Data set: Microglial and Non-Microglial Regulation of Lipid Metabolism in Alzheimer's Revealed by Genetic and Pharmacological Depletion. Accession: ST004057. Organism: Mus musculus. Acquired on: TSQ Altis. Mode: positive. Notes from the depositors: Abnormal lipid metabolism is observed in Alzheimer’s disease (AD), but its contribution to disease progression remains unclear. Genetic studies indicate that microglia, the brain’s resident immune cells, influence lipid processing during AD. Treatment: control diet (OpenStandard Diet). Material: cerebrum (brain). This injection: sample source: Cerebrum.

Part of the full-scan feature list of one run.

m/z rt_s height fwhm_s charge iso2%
505.4 2 1.1e5 10 - -
568.1 3 3.8e4 2 - -
434.2 5 9.8e4 3 - -
331.2 6 3.2e5 6 - -
409.7 6 4.5e4 5 - -
571.6 6 6.4e4 4 - -
480.5 6 1.9e4 5 - -
411.1 7 1.3e5 6 - -
472.9 7 4.5e4 7 - -
498.2 7 4.4e4 6 - -
493.3 8 7.5e4 4 - -
592.0 8 3.8e4 6 - -
555.7 8 3.1e4 8 - -
436.3 9 1.1e5 5 - -
407.9 9 6.6e4 4 - -
586.6 9 2.4e4 6 - -
260.1 9 2.0e4 6 - -
461.4 10 4.8e4 4 - -
492.6 10 2.9e4 5 - -
426.3 11 1.2e5 3 - -
494.3 11 8.6e4 4 - -
554.9 11 7.3e4 5 - -
580.7 11 3.2e4 6 1 -
400.0 13 4.6e4 12 - -
412.7 13 3.0e4 6 - -
520.6 13 2.6e4 6 - -
515.9 13 2.3e4 6 - -
439.1 14 1.2e5 2 - -
541.5 14 7.5e4 4 - -
523.3 14 6.9e4 12 - -
527.1 14 5.3e4 4 - -
573.2 14 4.9e4 3 - -
483.7 14 4.4e4 5 - -
588.0 14 3.8e4 12 - -
293.2 14 3.5e5 3 - -
544.3 14 1.9e5 3 - -
525.3 14 1.0e5 6 - -
591.1 14 7.9e4 6 - -
441.1 14 4.4e4 7 - -
400.6 14 3.1e4 8 - -
395.2 15 3.1e5 3 - -
341.1 15 1.8e5 3 - -
332.2 15 1.4e5 5 - -
519.4 15 1.3e5 5 - -
394.3 15 1.1e5 7 - -
514.4 15 9.7e4 6 - -
515.3 15 9.7e4 3 - -
593.2 15 8.1e4 5 - -
539.0 15 7.7e4 8 - -
513.4 15 7.0e4 3 - -
398.3 15 5.2e4 6 - -
564.4 15 4.6e4 6 - -
573.4 15 4.1e4 8 - -
405.2 16 7.9e5 6 - -
364.4 16 2.7e5 3 - -
415.2 16 2.4e5 5 1 -
336.1 16 1.1e5 6 - -
373.2 16 7.9e4 5 - -
518.3 16 7.8e4 6 - -
313.1 17 7.3e5 4 - -
560.5 17 3.6e4 9 - -
543.0 17 3.5e4 7 - -
550.8 17 2.4e4 3 - -
463.3 18 4.1e5 3 1 -
521.3 18 1.0e5 3 - -
462.3 18 7.6e4 5 - -
503.4 18 5.9e4 8 - -
520.3 18 5.8e4 6 - -
427.8 18 2.2e4 6 - -
280.1 18 4.9e5 3 - -
237.1 18 2.5e5 3 - -
444.2 18 7.7e4 3 - -
340.2 18 5.3e4 10 - -
570.5 18 4.7e4 17 - -
438.1 19 9.0e4 3 - -
562.0 19 4.2e4 9 - -
440.3 19 3.9e4 8 - -
383.3 20 1.3e5 3 - -
492.2 22 1.1e5 3 - -
490.2 22 7.7e4 6 - -
549.5 22 8.1e4 3 - -
486.2 22 4.5e4 4 - -
575.6 22 4.4e4 6 - -
586.0 22 3.8e4 7 - -
466.0 22 2.3e4 6 - -
594.0 23 2.0e4 6 - -
359.3 24 2.3e5 3 - -
515.3 24 7.8e4 5 - -
566.3 24 7.6e4 7 - -
568.2 24 5.1e4 6 - -
439.7 24 2.2e4 6 - -
509.6 24 2.1e4 10 - -
387.2 25 2.0e5 7 - -
332.2 25 1.2e5 5 - -
509.3 25 7.6e4 3 - -
577.6 25 3.7e4 4 - -
556.3 26 4.8e4 5 - -
568.6 26 3.4e4 4 - -
375.2 26 2.0e5 4 - -
409.2 26 1.6e5 3 1 -
550.4 26 8.7e4 4 - -
453.3 26 5.7e4 5 - -
455.2 26 5.5e4 6 - -
456.2 26 4.9e4 5 - -
560.3 26 4.1e4 7 - -
356.5 28 1.3e5 4 - -
533.4 28 1.1e5 6 - -
579.7 28 2.8e4 3 - -
204.2 29 1.4e5 3 - -
444.3 29 6.7e4 4 - -
